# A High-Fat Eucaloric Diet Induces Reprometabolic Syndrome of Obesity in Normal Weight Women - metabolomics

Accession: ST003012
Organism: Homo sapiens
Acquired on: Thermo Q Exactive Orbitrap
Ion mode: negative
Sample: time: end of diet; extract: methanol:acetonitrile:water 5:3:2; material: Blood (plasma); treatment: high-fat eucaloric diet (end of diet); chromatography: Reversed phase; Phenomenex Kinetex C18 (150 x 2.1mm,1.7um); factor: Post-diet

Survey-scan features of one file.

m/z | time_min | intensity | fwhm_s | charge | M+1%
131.070 | 1.92 | 4.2e4 | 4 | - | -
397.227 | 1.93 | 1.9e5 | 2 | - | -
253.094 | 1.93 | 1.6e5 | 5 | - | -
297.244 | 1.93 | 1.4e5 | 7 | - | -
241.039 | 1.93 | 1.3e5 | 3 | - | -
172.040 | 1.93 | 1.3e5 | 3 | - | -
170.073 | 1.93 | 1.1e5 | 3 | - | -
480.310 | 1.93 | 1.0e5 | 7 | - | -
92.839 | 1.93 | 7.6e4 | 4 | - | -
734.498 | 1.93 | 7.2e4 | 8 | - | -
185.096 | 1.93 | 6.2e4 | 3 | - | -
229.087 | 1.93 | 4.8e4 | 2 | - | -
680.415 | 1.93 | 4.7e4 | 7 | - | -
277.148 | 1.93 | 4.4e4 | 2 | - | -
115.919 | 1.93 | 1.5e5 | 16 | - | -
323.190 | 1.93 | 1.4e5 | 2 | - | -
441.253 | 1.93 | 9.3e4 | 1 | - | -
329.198 | 1.93 | 6.1e4 | 3 | - | -
165.019 | 1.93 | 4.3e4 | 6 | - | -
556.326 | 1.94 | 3.2e5 | 5 | 1 | 28
608.320 | 1.94 | 3.1e5 | 7 | 1 | 33
305.216 | 1.94 | 1.6e5 | 3 | - | -
156.066 | 1.94 | 1.2e5 | 4 | - | -
313.115 | 1.94 | 1.2e5 | 5 | - | -
588.331 | 1.94 | 1.1e5 | 5 | - | -
782.499 | 1.94 | 1.0e5 | 9 | - | -
612.262 | 1.94 | 9.8e4 | 7 | - | -
636.351 | 1.94 | 9.0e4 | 6 | - | -
251.113 | 1.94 | 5.7e4 | 5 | - | -
409.237 | 1.94 | 5.6e4 | 6 | - | -
393.172 | 1.94 | 5.2e4 | 2 | - | -
162.103 | 1.94 | 3.0e5 | 6 | - | -
882.531 | 1.94 | 2.7e5 | 9 | 1 | 55
778.562 | 1.94 | 2.3e5 | 27 | - | -
809.518 | 1.94 | 1.7e5 | 11 | - | -
201.149 | 1.94 | 1.6e5 | 5 | - | -
747.567 | 1.94 | 1.6e5 | 12 | 1 | 47
151.039 | 1.94 | 1.2e5 | 3 | - | -
761.582 | 1.94 | 1.1e5 | 16 | 1 | 54
622.335 | 1.94 | 1.1e5 | 9 | - | -
305.033 | 1.94 | 8.6e4 | 4 | - | -
758.499 | 1.94 | 8.6e4 | 10 | - | -
602.347 | 1.94 | 8.6e4 | 6 | - | -
215.010 | 1.94 | 8.4e4 | 38 | - | -
229.181 | 1.94 | 7.1e4 | 3 | - | -
820.515 | 1.94 | 5.9e4 | 2 | - | -
704.379 | 1.94 | 4.0e4 | 2 | - | -
162.099 | 1.95 | 1.9e5 | 6 | - | -
116.924 | 1.95 | 1.1e5 | 2 | - | -
305.180 | 1.95 | 6.3e4 | 10 | - | -
857.676 | 1.95 | 5.5e4 | 4 | - | -
297.120 | 1.96 | 3.2e5 | 6 | - | -
208.105 | 1.96 | 2.4e5 | 6 | - | -
337.206 | 1.96 | 2.0e5 | 2 | - | -
165.091 | 1.96 | 1.9e5 | 7 | - | -
407.208 | 1.96 | 1.8e5 | 2 | - | -
307.195 | 1.96 | 1.7e5 | 3 | - | -
163.096 | 1.96 | 1.3e5 | 6 | - | -
116.924 | 1.96 | 9.9e4 | 9 | - | -
405.192 | 1.96 | 8.5e4 | 1 | - | -
183.102 | 1.96 | 6.6e4 | 9 | - | -
303.200 | 1.96 | 5.4e4 | 1 | - | -
150.001 | 1.97 | 3.1e5 | 3 | - | -
500.279 | 1.97 | 1.5e5 | 14 | - | -
604.363 | 1.97 | 9.5e4 | 5 | - | -
284.104 | 1.97 | 7.2e4 | 5 | - | -
205.107 | 1.97 | 6.9e4 | 5 | - | -
238.098 | 1.97 | 5.3e4 | 4 | - | -
235.101 | 1.97 | 4.4e4 | 6 | - | -
199.133 | 1.97 | 1.8e5 | 4 | - | -
381.232 | 1.97 | 8.7e4 | 2 | - | -
327.218 | 1.97 | 4.4e4 | 5 | - | -
784.514 | 1.98 | 1.2e5 | 10 | - | -
761.518 | 1.98 | 5.5e4 | 5 | - | -
209.109 | 1.98 | 5.3e4 | 5 | - | -
223.125 | 1.99 | 1.5e5 | 8 | - | -
590.347 | 1.99 | 1.1e5 | 6 | - | -
506.325 | 1.99 | 6.6e4 | 12 | - | -
343.071 | 1.99 | 6.5e4 | 7 | - | -
209.004 | 1.99 | 5.1e4 | 12 | - | -
638.369 | 1.99 | 4.3e4 | 5 | - | -
808.514 | 1.99 | 3.9e5 | 11 | - | -
144.922 | 1.99 | 2.5e5 | 16 | - | -
283.192 | 1.99 | 2.2e5 | 14 | 1 | 20
152.034 | 1.99 | 1.6e5 | 2 | - | -
524.279 | 1.99 | 1.6e5 | 11 | - | -
419.248 | 1.99 | 1.6e5 | 10 | - | -
277.145 | 1.99 | 1.4e5 | 3 | - | -
850.525 | 1.99 | 1.2e5 | 11 | 1 | 50
92.839 | 1.99 | 1.2e5 | 6 | - | -
812.537 | 1.99 | 1.1e5 | 10 | - | -
321.211 | 1.99 | 9.3e4 | 3 | - | -
580.328 | 1.99 | 8.8e4 | 5 | - | -
433.263 | 1.99 | 7.6e4 | 14 | - | -
351.221 | 1.99 | 7.4e4 | 2 | - | -
528.274 | 1.99 | 7.0e4 | 4 | - | -
419.230 | 1.99 | 6.6e4 | 5 | - | -
373.242 | 1.99 | 6.2e4 | 13 | - | -
528.310 | 1.99 | 6.2e4 | 10 | - | -
425.258 | 1.99 | 6.0e4 | 2 | - | -
